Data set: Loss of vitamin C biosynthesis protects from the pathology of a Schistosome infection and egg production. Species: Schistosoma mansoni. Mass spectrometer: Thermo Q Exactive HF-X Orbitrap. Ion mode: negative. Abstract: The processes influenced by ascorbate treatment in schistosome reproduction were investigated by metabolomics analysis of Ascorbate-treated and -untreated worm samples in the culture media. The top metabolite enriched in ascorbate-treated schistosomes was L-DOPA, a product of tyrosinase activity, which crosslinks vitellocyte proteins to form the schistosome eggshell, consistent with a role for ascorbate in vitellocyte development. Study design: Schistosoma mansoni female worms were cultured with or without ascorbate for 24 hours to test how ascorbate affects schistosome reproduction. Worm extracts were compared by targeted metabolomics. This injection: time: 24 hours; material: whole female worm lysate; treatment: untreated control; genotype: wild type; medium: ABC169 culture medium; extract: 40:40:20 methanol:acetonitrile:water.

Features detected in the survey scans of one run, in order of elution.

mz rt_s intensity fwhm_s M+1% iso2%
141.019 765 1.5e5 10 - -
350.861 765 1.4e5 10 - -
71.014 765 1.4e5 20 - -
235.953 765 1.3e5 8 - -
174.992 765 1.3e5 17 - -
198.954 765 1.2e5 15 - -
103.040 765 1.1e5 8 - -
132.086 765 1.1e5 21 - -
207.051 765 1.1e5 10 - -
256.111 765 9.6e4 8 - -
88.040 766 2.7e6 10 3 -
171.103 766 5.0e5 13 - -
116.035 766 2.4e5 24 - -
114.019 766 2.2e5 38 - -
127.015 766 1.7e5 14 - -
174.955 766 1.2e5 21 - -
164.072 766 1.2e5 22 - -
203.083 766 1.1e5 23 - -
115.004 766 1.1e5 22 - -
187.097 766 1.0e5 20 - -
243.062 766 9.6e4 9 - -
101.061 767 1.8e6 19 - -
154.062 767 1.2e6 22 - -
384.971 767 1.1e6 9 9 -
145.062 767 8.6e5 23 5 -
168.989 767 8.1e5 22 - -
328.925 767 5.9e5 10 - -
166.054 767 5.2e5 27 - -
136.040 767 4.5e5 22 9 -
115.040 767 4.4e5 24 - -
87.045 767 3.9e5 19 - -
210.932 767 2.7e5 9 - -
306.076 767 2.5e5 8 - -
227.202 767 2.4e5 10 - -
105.019 767 2.1e5 8 - -
162.982 767 1.9e5 7 - -
407.902 767 1.9e5 10 - -
297.243 767 1.8e5 9 - -
224.166 767 1.8e5 10 - -
126.056 767 1.4e5 22 - -
262.955 767 1.4e5 8 - -
352.925 767 1.0e5 8 - -
101.024 769 2.9e6 10 - -
114.056 769 2.7e6 14 - -
94.981 769 2.3e6 7 - -
134.047 769 1.4e6 9 - -
87.009 769 1.2e6 23 - -
118.051 769 8.1e5 22 7 -
208.935 769 7.1e5 10 - -
99.006 769 6.8e5 23 - -
180.066 769 5.6e5 23 21 -
165.058 769 4.4e5 8 - -
113.024 769 4.1e5 24 - -
112.985 769 3.7e5 23 - -
142.051 769 2.8e5 24 - -
156.998 769 2.2e5 9 - -
123.902 769 2.1e5 59 - -
169.098 769 1.9e5 20 - -
131.046 769 1.8e5 16 - -
120.035 769 1.7e5 8 - -
173.957 769 1.6e5 20 - -
225.405 769 1.6e5 15 - -
310.915 769 1.3e5 9 - -
221.067 769 1.2e5 9 - -
213.150 769 1.1e5 19 - -
94.030 769 1.1e5 14 - -
212.075 769 9.9e4 9 - -
75.009 770 4.6e5 12 - -
164.979 770 4.5e5 17 - -
165.015 770 3.3e5 12 - -
264.945 770 1.9e5 9 - -
165.025 770 1.1e5 12 - -
165.015 772 2.3e5 21 - -
116.929 773 3.1e6 3 - -
237.091 777 2.1e5 7 - -
156.001 779 2.8e5 22 - -
165.022 779 2.6e5 8 - -
98.967 779 1.0e5 28 - -
134.895 780 8.6e5 7 - -
135.945 780 5.6e5 14 - -
225.405 780 1.2e5 13 - -
114.936 780 1.1e5 24 - -
147.030 780 1.0e5 14 - -
132.923 780 9.5e4 24 - -
88.040 781 2.4e6 7 - -
172.958 781 1.7e6 15 - -
156.991 781 1.6e6 14 4 -
137.003 781 1.3e6 14 - -
112.985 781 3.7e5 14 - -
125.024 781 2.2e5 7 - -
133.014 781 2.1e5 22 - -
286.912 781 1.5e5 22 - -
102.028 781 1.1e5 28 - -
139.007 781 9.6e4 7 - -
406.902 783 8.6e5 8 - -
222.098 783 2.0e5 29 - -
329.030 783 9.7e4 19 - -
101.061 785 1.7e6 9 - -
164.979 785 3.8e5 12 - -
223.020 785 1.4e5 14 - -
309.171 785 1.3e5 17 - -
157.050 785 1.2e5 9 - -
408.899 785 1.1e5 18 - -
121.005 785 1.1e5 13 - -
255.158 785 1.0e5 14 - -
191.020 786 9.3e5 7 - -
135.971 786 7.8e5 8 - -
208.934 786 7.8e5 15 - -
118.051 786 7.6e5 14 5 -
99.006 786 6.6e5 14 - -
122.033 786 5.6e5 8 - -
256.992 786 5.3e5 7 - -
120.038 786 4.6e5 7 - -
214.981 786 4.5e5 14 - -
201.025 786 4.5e5 7 14 20
192.911 786 4.1e5 13 - -
250.948 786 3.7e5 15 - -
165.023 786 3.7e5 13 - -
165.015 786 3.2e5 16 - -
129.038 786 3.0e5 15 - -
94.993 786 2.9e5 12 - -
172.970 786 2.7e5 14 - -
109.041 786 2.6e5 14 - -
222.028 786 2.1e5 12 - -
132.030 786 2.0e5 14 - -
131.046 786 1.7e5 15 - -
112.051 786 1.5e5 7 - -
146.025 786 1.4e5 7 - -
196.902 786 1.4e5 21 - -
126.056 786 1.3e5 14 - -
184.984 786 1.2e5 21 - -
156.005 786 1.2e5 23 - -
181.060 786 1.1e5 10 - -
246.981 786 9.7e4 16 - -
94.981 788 2.5e6 15 - -
96.970 788 6.3e5 14 - -
270.102 788 5.4e5 7 - -
165.059 788 4.1e5 14 - -
146.046 788 3.5e5 7 - -
102.056 788 3.2e5 14 - -
87.045 788 3.2e5 14 - -
73.029 788 2.6e5 19 - -
155.004 788 2.5e5 14 - -
388.892 788 2.1e5 10 - -
76.970 788 1.8e5 9 - -
162.982 788 1.6e5 8 - -
325.184 788 1.5e5 14 - -
85.029 788 1.5e5 6 - -
330.921 788 1.4e5 17 - -
299.002 788 1.4e5 12 - -
194.910 788 1.4e5 14 - -
181.072 788 1.3e5 6 - -
189.040 788 1.2e5 13 - -
100.985 788 1.2e5 15 - -
125.900 788 1.2e5 9 - -
158.989 788 1.2e5 33 - -
225.407 788 1.1e5 15 - -
262.955 788 1.1e5 13 - -
196.976 788 1.0e5 8 - -
202.072 788 9.5e4 12 - -
88.040 790 2.1e6 7 - -
96.960 790 2.4e5 8 - -
174.829 790 1.1e5 18 - -
179.056 792 2.1e6 12 - -
89.024 793 3.0e6 5 - -
165.016 793 2.3e5 19 - -
155.002 799 2.3e6 8 - -
101.025 799 1.4e6 8 - -
94.981 799 1.2e6 8 - -
181.072 800 1.0e5 6 - -
101.061 801 1.7e6 11 - -
137.003 801 1.3e6 12 - -
384.972 801 9.9e5 8 - -
89.026 801 2.9e5 7 - -
174.955 801 1.4e5 78 - -
88.040 803 2.4e6 5 - -
134.047 804 1.7e6 12 - -
145.098 804 1.4e6 13 - -
161.045 804 1.1e6 13 7 5
135.045 804 1.0e6 14 7 -
104.035 804 8.9e5 14 - -
171.103 804 6.0e5 13 - -
115.040 804 5.8e5 11 - -
117.019 804 5.2e5 14 - -
124.040 804 4.7e5 14 - -
326.111 804 4.5e5 7 10 -
143.071 804 4.0e5 14 - -
113.024 804 3.9e5 14 - -
129.019 804 3.2e5 11 - -
88.004 804 3.2e5 11 - -
109.041 804 3.1e5 14 - -
143.035 804 2.9e5 18 - -
125.024 804 2.8e5 18 - -
99.009 804 2.6e5 14 - -
127.051 804 2.2e5 16 - -
237.091 804 2.2e5 5 - -
156.998 804 1.9e5 22 - -
120.035 804 1.9e5 5 - -
112.052 804 1.8e5 18 - -
157.062 804 1.8e5 18 - -
